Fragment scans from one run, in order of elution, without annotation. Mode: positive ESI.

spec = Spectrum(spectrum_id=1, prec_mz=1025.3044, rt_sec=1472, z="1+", moz=[282.2708,355.1736,446.0858,553.4302,615.3623,740.1897,744.5798,803.1042,862.9515,884.6255,937.0782,937.9039,940.6360,965.4368,995.8820,996.8861,1006.8632,1013.8790,1023.6140], relInt=[17,16,8,12,55,16,11,100,16,41,33,54,9,69,20,36,12,12,23])

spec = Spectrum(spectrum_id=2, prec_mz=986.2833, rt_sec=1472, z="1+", moz=[147.0663,149.0455,151.0422,221.0854,222.0858,223.0818,225.0441,227.0402,281.0525,282.0529,283.0497,284.0502,299.0627,300.0633,301.0603,341.0190,342.0199,343.0170,344.0175,345.0153,355.0715,356.0719,357.0691,358.0698,359.0623,361.0278,362.0275,417.0362], relInt=[33,100,42,83,44,57,52,36,67,49,80,36,37,30,51,38,36,80,38,34,29,30,64,40,29,52,29,29])

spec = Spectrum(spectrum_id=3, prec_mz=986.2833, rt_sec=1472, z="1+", moz=[281.0784,282.0839,283.0638,284.0597,285.0657,342.0507,343.0612,344.0403,355.1203,356.1158,357.0936,358.1026,359.0905,429.1501,430.1796,431.1492,432.1262,433.1091,434.1222,503.1273,504.1863,505.1586,506.1490,507.1309,508.1349,968.1686,969.2240,986.2841], relInt=[8,6,9,4,2,2,4,3,4,5,7,5,3,6,8,15,13,9,3,3,6,12,13,9,5,7,2,100])

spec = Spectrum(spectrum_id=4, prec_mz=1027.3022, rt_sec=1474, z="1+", moz=[268.1713,281.0997,299.0132,324.9932,342.2490,345.0270,355.1508,356.1028,360.0357,415.1099,416.0687,429.1890,430.1098,489.1934,503.1453,504.1203,541.2933,671.0909,703.4626,939.0345,967.3652,969.3839,990.9194,994.3137,996.3826,1009.3553,1009.9917,1013.4316], relInt=[17,66,15,17,14,12,100,34,11,27,11,72,47,18,17,40,16,24,15,20,29,41,12,24,16,28,23,30])

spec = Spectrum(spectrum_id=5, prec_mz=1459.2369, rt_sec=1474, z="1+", moz=[1175.1512,1234.9700,1247.2626,1248.3995,1249.0215,1261.1897,1262.2579,1263.0748,1321.9553,1322.9753,1335.1793,1336.2811,1337.0677,1338.8394,1352.2716,1353.0548,1409.8485,1410.9899,1423.9611,1425.0254,1426.1401,1427.0325,1442.9790], relInt=[3,8,3,5,19,3,6,32,4,28,5,30,100,2,9,33,2,36,5,64,5,10,20])

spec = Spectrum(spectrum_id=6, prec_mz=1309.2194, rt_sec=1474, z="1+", moz=[1026.2461,1101.1045,1114.1195,1115.1809,1187.1678,1188.5231,1189.2545,1203.2494,1222.1450,1276.0175,1276.6215,1277.3094,1291.7596,1292.6373,1293.2991], relInt=[2,9,4,9,2,12,47,6,3,5,25,100,3,13,77])

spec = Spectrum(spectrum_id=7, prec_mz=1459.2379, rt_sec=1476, moz=[1160.0906,1174.2729,1234.0444,1247.3065,1248.2411,1261.5353,1262.2705,1321.3744,1322.1862,1335.4175,1336.2092,1351.2196,1352.1356,1353.2815,1409.5225,1410.3411,1423.5273,1424.2155,1425.9702,1441.9640], relInt=[2,2,6,7,18,5,18,5,18,31,100,10,32,2,9,18,20,59,14,18])

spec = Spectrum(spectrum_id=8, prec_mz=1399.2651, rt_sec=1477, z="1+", moz=[1100.1643,1101.1484,1115.2090,1174.1820,1175.1173,1188.2322,1189.1061,1203.2557,1262.1930,1263.1349,1275.2018,1276.9884,1292.5992,1293.2290,1351.0343,1364.0964,1365.2019,1366.5275,1367.1597,1383.1844], relInt=[3,5,3,2,8,4,16,2,5,19,5,100,13,24,29,3,18,3,6,8])

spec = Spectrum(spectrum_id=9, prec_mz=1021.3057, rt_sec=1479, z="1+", moz=[576.8050,657.4319,711.4565,884.4980,921.8087,974.8113,976.7330,983.7222,994.6907,1004.1544,1009.5527,1011.7234], relInt=[27,82,30,64,16,21,100,44,11,48,74,16])

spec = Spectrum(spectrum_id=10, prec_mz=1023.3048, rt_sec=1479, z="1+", moz=[343.1382,753.2748,765.5165,767.8184,788.1232,964.0143,987.3943,994.8427,1001.7773,1006.5070,1007.4776,1012.5299], relInt=[12,53,53,56,72,81,89,98,15,71,100,94])

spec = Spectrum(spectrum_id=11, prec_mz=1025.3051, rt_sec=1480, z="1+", moz=[197.1863,251.2811,252.0963,319.0615,371.2822,396.4857,429.1478,597.4590,655.4845,730.2889,803.1054,812.9510,875.0420,893.5604,905.7004,923.7091,926.8229,936.9777,937.9401,941.6335,951.7949,962.3589,965.3690,982.0882,988.8647,1007.8785,1010.8280,1017.7059], relInt=[15,33,13,13,21,11,23,12,28,17,12,31,24,11,14,24,13,21,30,12,29,11,39,91,47,31,100,34])

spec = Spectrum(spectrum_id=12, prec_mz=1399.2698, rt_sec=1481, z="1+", moz=[1026.0000,1100.2198,1114.1763,1174.0133,1188.2028,1202.0746,1261.2439,1262.1356,1274.8054,1276.0269,1276.7963,1291.4381,1292.2896,1311.1271,1349.6412,1350.2601,1363.3064,1364.2330,1365.9850,1381.1285,1382.2759], relInt=[2,3,5,6,18,3,4,8,8,100,3,11,27,2,3,15,2,9,5,2,6])

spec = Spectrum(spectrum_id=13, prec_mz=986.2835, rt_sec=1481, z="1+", moz=[147.0664,149.0454,151.0420,221.0850,222.0852,223.0814,225.0429,227.0401,281.0515,282.0543,283.0500,284.0513,287.0061,299.0632,301.0602,341.0182,342.0197,343.0162,344.0162,345.0149,355.0682,356.0714,357.0679,358.0692,359.0623,361.0268,362.0263,418.0391], relInt=[28,100,34,85,40,49,44,38,58,35,82,28,22,39,53,47,32,74,31,23,21,27,57,26,26,32,23,23])

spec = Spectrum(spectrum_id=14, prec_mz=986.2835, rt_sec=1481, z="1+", moz=[281.0187,282.0455,283.0420,284.0249,285.0275,341.0618,342.0497,343.0456,343.9977,355.0649,356.0706,357.0560,358.0661,359.0933,429.1015,430.1476,431.1302,432.0792,433.0458,434.0964,503.0738,504.1594,505.1119,506.1077,507.1369,508.1158,968.7040,969.3801], relInt=[45,40,64,32,21,13,16,25,22,19,20,50,23,23,31,43,100,76,64,26,16,33,75,67,74,30,18,24])

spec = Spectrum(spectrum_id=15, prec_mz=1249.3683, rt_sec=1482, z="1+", moz=[137.8290,140.9188,147.0665,149.0456,163.0625,215.9153,221.0850,223.0639,225.0436,233.1194,237.0801,238.0803,239.0753,277.0740,284.0042,299.0665,309.8033,341.0233,486.9758,660.2062,669.9668,756.6123,790.8759,883.3391,904.7555], relInt=[4,3,5,17,4,4,10,9,12,4,100,24,9,3,3,4,4,4,3,3,3,4,7,4,4])

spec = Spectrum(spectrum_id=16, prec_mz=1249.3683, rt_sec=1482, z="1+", moz=[979.2584,1041.1801,1055.1017,1128.2819,1129.1290,1143.2979,1199.6240,1200.7122,1201.3245,1217.0653,1233.0543], relInt=[4,4,4,6,18,3,5,31,100,65,19])

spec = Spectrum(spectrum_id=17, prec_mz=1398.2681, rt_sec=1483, moz=[1099.2281,1113.2407,1173.1198,1187.1676,1201.2810,1260.6401,1261.3254,1273.7772,1275.1384,1290.6025,1291.2666,1310.1715,1349.3159,1363.2322,1364.6328,1365.3834,1381.2235], relInt=[7,3,8,22,3,2,11,3,100,10,31,4,14,14,2,3,5])

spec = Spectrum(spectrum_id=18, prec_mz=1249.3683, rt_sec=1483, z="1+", moz=[105.9987,144.9915,149.0449,217.0063,221.0856,223.0647,225.0441,228.2395,237.0800,238.0810,281.0503,299.0608,311.0961,319.8436,341.0158,461.9513,513.0549,534.9734,586.8442,606.2977,629.4200,630.5176,649.8614,709.7630,766.8660,789.8848,863.9054,1000.7649], relInt=[4,4,13,4,12,9,11,4,100,19,9,7,6,4,5,6,4,6,5,4,5,5,4,4,4,8,8,5])

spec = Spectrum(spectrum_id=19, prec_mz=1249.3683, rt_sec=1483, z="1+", moz=[904.2631,978.3414,1040.1292,1054.1278,1127.5201,1128.2279,1142.2777,1198.5593,1200.2418,1200.9272,1216.1293,1232.2349], relInt=[2,4,4,4,4,16,3,3,100,2,62,18])

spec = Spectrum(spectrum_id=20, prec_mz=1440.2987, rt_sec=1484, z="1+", moz=[862.9331,883.7760,962.9398,1081.3744,1155.2444,1180.2850,1191.0593,1200.6626,1219.0745,1278.1437,1279.3223,1291.1248,1323.2708,1335.0736,1350.6487,1352.4735,1353.1488,1356.5231,1359.6833,1363.3975,1376.6407,1379.0513,1395.6154,1396.9789,1403.9757,1416.1996,1421.7457,1424.1755], relInt=[22,35,21,31,51,24,24,31,38,20,38,49,42,22,35,100,94,35,27,26,20,21,91,35,28,37,33,46])

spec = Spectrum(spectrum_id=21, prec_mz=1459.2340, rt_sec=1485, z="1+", moz=[1161.0503,1235.0907,1249.1862,1262.0416,1263.1820,1322.6302,1323.2971,1335.6249,1336.5059,1337.1814,1350.9950,1352.3287,1353.2327,1375.7614,1410.1622,1411.1927,1423.9548,1425.1328,1427.1292,1443.0465], relInt=[3,5,12,2,9,6,5,8,21,100,6,10,52,2,3,16,2,25,10,17])

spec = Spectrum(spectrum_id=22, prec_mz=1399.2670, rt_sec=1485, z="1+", moz=[869.4589,1101.1190,1102.1681,1114.9370,1116.0261,1173.7960,1176.0986,1188.6663,1189.5154,1190.2269,1204.0044,1263.0645,1264.1016,1276.1725,1277.3241,1278.1647,1279.1565,1291.6792,1293.0778,1294.2151,1313.0488,1351.3621,1352.2140,1365.1348,1366.1278,1367.1132,1368.1018,1384.0447], relInt=[3,3,6,3,6,3,12,3,11,15,4,4,19,7,51,100,4,2,16,53,4,7,24,4,26,3,10,8])

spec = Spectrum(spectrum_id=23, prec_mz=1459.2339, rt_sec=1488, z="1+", moz=[1160.1886,1174.1980,1234.1195,1248.2059,1261.3152,1262.1411,1322.1010,1335.2716,1336.1217,1336.8799,1350.3636,1351.5450,1352.2659,1371.3180,1409.4912,1410.2947,1423.1575,1424.1880,1426.2236,1441.5548,1442.3790,1451.1759], relInt=[2,2,3,11,3,8,9,21,100,2,7,25,54,5,4,9,7,21,2,4,5,3])

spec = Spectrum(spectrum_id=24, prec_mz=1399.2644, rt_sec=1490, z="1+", moz=[1101.1129,1115.2913,1175.2136,1188.4752,1189.3021,1203.4355,1262.4969,1263.2423,1275.3195,1276.6820,1277.3585,1291.0887,1292.4553,1293.2549,1312.2509,1351.1073,1364.3550,1365.3435,1367.0656,1383.0992], relInt=[4,5,5,7,22,4,5,18,13,46,100,3,15,41,4,25,8,17,5,6])

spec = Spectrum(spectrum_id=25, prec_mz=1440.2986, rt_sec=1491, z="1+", moz=[511.0474,827.1411,923.6705,1010.9762,1013.9908,1090.8024,1092.7272,1093.8867,1128.1566,1140.5183,1183.7258,1220.9708,1223.9153,1258.7544,1270.9473,1277.9769,1279.8948,1297.6224,1351.1261,1355.0771,1380.0499,1382.3473,1385.7426,1391.0693,1398.4749,1401.4744,1404.0837,1421.9945], relInt=[35,18,18,21,23,30,28,26,40,23,16,16,24,18,47,21,25,20,42,100,31,28,18,17,21,16,54,40])

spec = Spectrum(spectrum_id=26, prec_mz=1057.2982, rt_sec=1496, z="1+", moz=[266.9906,268.0159,268.9807,281.0729,282.0287,283.0333,284.0427,299.0467,341.0158,342.0098,343.0961,355.0712,356.0940,357.0814,358.0803,429.0999,430.0933,431.0983,432.0511,503.0979,504.1303,505.1519,506.1165,578.1376,579.0795,580.1187,1039.5548,1040.2860], relInt=[16,8,9,44,29,22,6,8,17,13,11,100,78,66,25,37,41,35,18,27,41,39,25,8,8,8,12,36])

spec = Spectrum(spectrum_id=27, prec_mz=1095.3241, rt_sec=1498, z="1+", moz=[1010.9656,1038.6443,1046.5316,1060.9648,1067.6249,1070.7026,1071.8010,1079.6360,1081.6949], relInt=[96,79,38,89,52,100,62,23,35])

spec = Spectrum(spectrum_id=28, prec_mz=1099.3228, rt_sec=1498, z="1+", moz=[609.0369,877.0676,937.1162,1011.3002,1039.9528,1040.9498,1065.6036,1075.8044,1076.9679,1079.2941], relInt=[100,67,44,58,89,30,74,87,18,39])

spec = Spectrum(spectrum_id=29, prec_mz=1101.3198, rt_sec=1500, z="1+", moz=[266.8788,281.0826,355.2585,356.0709,374.2815,415.1459,416.0949,429.1396,430.1317,431.1038,504.3487,603.3302,817.6627,879.0436,1012.0229,1013.2650,1029.8489,1043.7827,1045.7152,1050.9105,1059.1926,1074.9275,1076.3536,1078.5885,1083.6244], relInt=[32,43,42,8,59,67,46,70,79,24,31,37,49,74,62,16,37,41,100,10,18,61,35,9,20])

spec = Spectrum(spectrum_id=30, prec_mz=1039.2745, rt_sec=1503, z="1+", moz=[355.1317,415.1143,429.0701,430.0035,647.4647,742.9937,818.0225,877.0330,939.8858,943.2756,955.0117,957.7263,974.4285,976.2415,979.7917,980.8590,986.7778,987.9907,990.5270,1004.8215,1005.8895,1008.5612,1010.2856,1012.4022,1020.4169,1022.2149,1022.9072,1024.0093], relInt=[13,20,12,8,17,8,16,12,9,8,9,16,13,9,18,10,43,21,17,100,30,10,18,10,8,30,9,22])

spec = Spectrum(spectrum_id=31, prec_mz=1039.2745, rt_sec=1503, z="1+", moz=[255.2805,355.0990,357.2977,429.1202,449.3535,559.6243,765.8976,769.6771,831.2814,850.6998,851.3727,877.1520,951.0642,952.2082,954.0389,956.6813,979.7170,981.4653,986.0063,986.9442,989.8599,995.6815,1003.8518,1004.8212,1005.8688,1007.5131,1021.1444,1022.0329], relInt=[14,14,13,9,8,8,10,15,9,7,13,13,19,14,18,11,18,20,72,65,9,12,100,50,9,16,27,37])

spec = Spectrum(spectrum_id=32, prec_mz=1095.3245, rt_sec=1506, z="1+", moz=[1014.3340,1035.9895,1043.7996,1046.8301,1053.9493,1056.7802,1058.8545,1066.9623,1075.0680,1075.9080,1077.5620,1079.7207,1080.7319,1091.9758], relInt=[18,36,31,18,8,21,24,33,61,32,100,42,81,35])

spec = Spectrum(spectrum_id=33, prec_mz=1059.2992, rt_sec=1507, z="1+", moz=[267.0548,269.0422,281.0191,282.1175,283.0419,284.0608,285.1095,342.2060,343.1637,344.1353,355.0831,356.0901,357.0587,358.1339,359.0778,360.2325,429.0915,430.1129,431.1075,432.1237,433.1346,503.1271,504.2171,505.1822,506.1329,507.1500,1041.5520,1042.4177], relInt=[15,10,32,29,40,19,14,11,15,11,78,74,100,57,27,13,33,31,47,31,23,21,25,49,36,17,18,41])

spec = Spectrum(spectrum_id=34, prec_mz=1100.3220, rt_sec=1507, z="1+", moz=[251.1655,281.1273,295.0811,341.2542,429.1714,445.1095,503.2789,594.1307,639.2347,754.8589,815.6558,924.0908,936.7078,999.6419,1011.9139,1015.3907,1040.6490,1052.0583,1053.0094,1062.5381,1064.8732,1071.7488,1074.8213,1075.8761,1076.5608,1078.1324,1082.7335,1098.7111], relInt=[83,59,39,30,42,25,100,92,32,58,24,38,30,20,67,23,26,21,27,29,97,27,53,44,83,28,26,43])

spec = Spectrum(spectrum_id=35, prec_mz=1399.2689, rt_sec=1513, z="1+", moz=[832.6683,1085.7576,1100.6241,1115.2708,1150.5312,1178.9818,1189.1014,1203.1344,1244.6689,1250.7695,1275.3120,1276.5356,1277.2902,1291.3748,1292.6344,1293.3362,1311.0687,1312.0549,1313.0051,1351.3154,1355.9701,1364.5288,1365.3347,1381.0831,1381.9977,1391.1267,1392.2445,1397.1951], relInt=[6,5,7,7,6,8,12,12,6,6,6,64,100,14,48,81,7,31,19,6,5,8,15,8,9,6,7,6])

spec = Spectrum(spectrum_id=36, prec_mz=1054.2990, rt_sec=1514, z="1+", moz=[149.0448,153.9845,184.0740,221.0859,255.8038,261.8707,281.0518,281.8293,283.0499,288.0528,299.0624,341.0180,355.0706,452.6698,499.9029,581.4655,605.5106,613.0952,1024.6493], relInt=[38,21,100,58,15,19,56,16,19,17,36,32,79,15,18,18,18,21,20])

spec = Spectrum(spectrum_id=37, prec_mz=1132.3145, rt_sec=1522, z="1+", moz=[266.9853,269.0134,281.0814,282.0930,283.0978,325.0466,327.1476,341.1123,342.1277,343.0583,355.0696,356.0643,357.0406,358.1061,359.1569,429.0888,430.1237,431.1025,432.1808,433.1220,503.1390,504.2302,505.2113,506.1587,507.1576,579.2371,1114.5688,1115.4175], relInt=[11,10,20,16,18,7,6,26,13,19,75,55,81,25,12,64,61,100,25,21,16,17,27,13,10,6,16,42])

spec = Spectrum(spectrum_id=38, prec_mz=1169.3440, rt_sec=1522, moz=[901.2941,945.3417,1086.5750,1120.3613,1122.7764,1133.6219,1143.7169,1148.7826,1151.2048,1151.8832,1152.6465,1157.7103,1158.6249], relInt=[49,35,23,40,49,13,16,100,35,23,31,31,14])

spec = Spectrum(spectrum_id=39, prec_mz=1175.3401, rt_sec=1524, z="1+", moz=[266.0993,281.0303,282.0985,283.0063,286.0828,325.0007,341.1750,342.0533,355.0871,356.1754,360.0105,415.1421,429.1473,502.7753,504.9303,576.6022,709.7574,827.9132,907.8392,919.1691,1093.8334,1117.2257,1130.9238,1132.6425,1139.7457,1156.7185,1161.7418], relInt=[12,100,16,8,22,8,73,17,35,32,13,30,65,30,29,18,29,22,19,20,7,15,10,30,5,9,9])

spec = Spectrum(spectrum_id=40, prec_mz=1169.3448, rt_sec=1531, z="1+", moz=[1114.6576,1115.5686,1124.7129,1125.4670,1134.7590,1146.7219,1151.7998,1163.3666], relInt=[100,21,80,17,38,54,63,39])

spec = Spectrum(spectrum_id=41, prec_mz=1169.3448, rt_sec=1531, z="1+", moz=[451.3463,555.7050,1116.8159,1127.6068,1140.7440,1141.7388,1148.7231,1150.9460], relInt=[13,100,30,21,49,52,70,46])

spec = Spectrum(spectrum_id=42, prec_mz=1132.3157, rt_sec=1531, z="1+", moz=[249.1147,264.9903,267.0908,267.9763,281.0308,282.1461,283.0944,327.0224,341.0173,341.9430,343.0209,355.0972,356.1238,357.1064,358.1509,359.1408,429.0354,430.0436,431.0917,432.1564,433.0998,503.1598,504.0805,505.1682,506.0947,507.3348,1114.8271,1115.4753], relInt=[7,6,8,7,24,12,15,9,20,16,21,54,58,47,19,12,50,52,100,37,19,6,13,25,13,7,22,24])

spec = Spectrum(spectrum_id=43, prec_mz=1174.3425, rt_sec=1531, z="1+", moz=[281.0813,341.1215,355.0973,371.1780,531.5194,937.6239,1086.4451,1087.0973,1089.4189,1096.7819,1112.7234,1120.6492,1127.7699,1129.6786,1134.9226,1139.6041,1147.3490,1160.4225], relInt=[73,72,50,25,26,61,64,19,17,20,23,38,82,21,37,100,33,40])

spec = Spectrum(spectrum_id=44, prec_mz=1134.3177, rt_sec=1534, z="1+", moz=[109.1185,172.9413,200.1176,202.9939,208.2337,226.9123,259.7236,338.0913,483.8742,493.8564,560.5765,650.2627,704.0833,752.7440,787.1860,889.3339,953.5476,956.4839,1015.7281,1045.8325], relInt=[60,61,64,58,64,71,80,73,56,68,73,70,66,73,61,71,69,58,75,100])

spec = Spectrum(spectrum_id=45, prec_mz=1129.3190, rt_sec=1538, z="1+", moz=[249.0937,267.0706,268.8596,281.0236,282.0091,283.0406,299.1399,325.0505,326.9777,341.0622,342.0889,343.0443,355.0430,356.1080,357.0463,358.9643,429.0329,430.0319,431.0303,503.1154,504.1382,505.1644,577.1608,578.1763,579.1719,1097.2250,1112.2002,1113.1852], relInt=[5,16,7,28,11,9,8,6,5,24,13,9,94,45,32,5,100,56,54,24,15,17,9,5,6,5,23,43])

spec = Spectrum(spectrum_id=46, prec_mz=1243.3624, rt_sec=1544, moz=[587.2221,894.8505,1187.2532,1199.2065,1201.4424,1205.7068,1208.2056,1225.1521,1225.9236,1235.0608,1240.3385], relInt=[22,22,24,47,11,26,13,100,19,6,14])

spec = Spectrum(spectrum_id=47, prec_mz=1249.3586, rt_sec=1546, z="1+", moz=[281.1872,282.1901,342.0701,355.2578,356.1844,414.9031,429.0974,430.0114,521.4391,564.2352,637.0988,951.1553,1007.0077,1011.5106,1141.5222,1189.0181,1191.1560,1195.1980,1200.4962,1206.8944,1207.7948,1209.1838,1216.4093,1221.7507,1225.1321,1229.9438,1231.6073,1232.2152], relInt=[100,65,98,67,100,19,67,32,39,23,44,36,28,19,28,37,64,54,25,51,45,42,38,24,25,18,55,47])

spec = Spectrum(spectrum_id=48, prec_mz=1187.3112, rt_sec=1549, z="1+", moz=[279.1196,461.2742,546.5295,561.1771,637.2499,784.0465,822.4844,839.5564,917.9634,1069.9786,1099.2688,1100.1304,1103.2128,1127.8864,1130.1879,1136.6852,1144.5710,1146.8989,1150.3840,1151.8234,1152.8124,1155.6409,1157.6984,1159.5872,1160.3983,1170.0381,1171.0294,1173.7476], relInt=[12,18,15,14,12,12,21,13,15,25,31,67,15,20,20,10,15,24,28,38,15,15,15,11,19,52,100,13])

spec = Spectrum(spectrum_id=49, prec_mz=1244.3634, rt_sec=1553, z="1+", moz=[485.4739,668.4969,1065.4619,1185.3870,1189.5717,1191.7098,1203.2333,1210.0923,1227.1317,1228.0111,1240.0614], relInt=[57,100,38,34,34,54,79,27,45,52,12])

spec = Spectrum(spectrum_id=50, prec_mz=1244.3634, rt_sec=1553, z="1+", moz=[1009.9172,1143.8956,1160.5437,1187.4656,1188.6582,1197.5590,1202.3917,1209.2261,1212.2352,1214.7275,1222.3927,1226.0668,1226.9698,1239.3743], relInt=[44,15,30,31,41,27,66,100,13,31,28,19,36,14])

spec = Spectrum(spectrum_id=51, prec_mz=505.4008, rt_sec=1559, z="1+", moz=[221.1133,222.1127,223.2229,253.0620,281.0395,282.0256,283.1454,284.1425,299.1217,300.1151,301.0432,342.0001,343.0247,351.3656,376.6612,415.1544,416.1213,417.2153,418.1796,421.1135,431.2552,445.1690,447.2757,459.1935,487.4736,488.3646,495.9062,497.1105], relInt=[12,6,14,21,73,39,87,13,14,12,25,8,17,6,6,7,12,67,15,7,6,20,22,10,41,33,6,100])

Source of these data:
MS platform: LTQ Velos ETD
Preparation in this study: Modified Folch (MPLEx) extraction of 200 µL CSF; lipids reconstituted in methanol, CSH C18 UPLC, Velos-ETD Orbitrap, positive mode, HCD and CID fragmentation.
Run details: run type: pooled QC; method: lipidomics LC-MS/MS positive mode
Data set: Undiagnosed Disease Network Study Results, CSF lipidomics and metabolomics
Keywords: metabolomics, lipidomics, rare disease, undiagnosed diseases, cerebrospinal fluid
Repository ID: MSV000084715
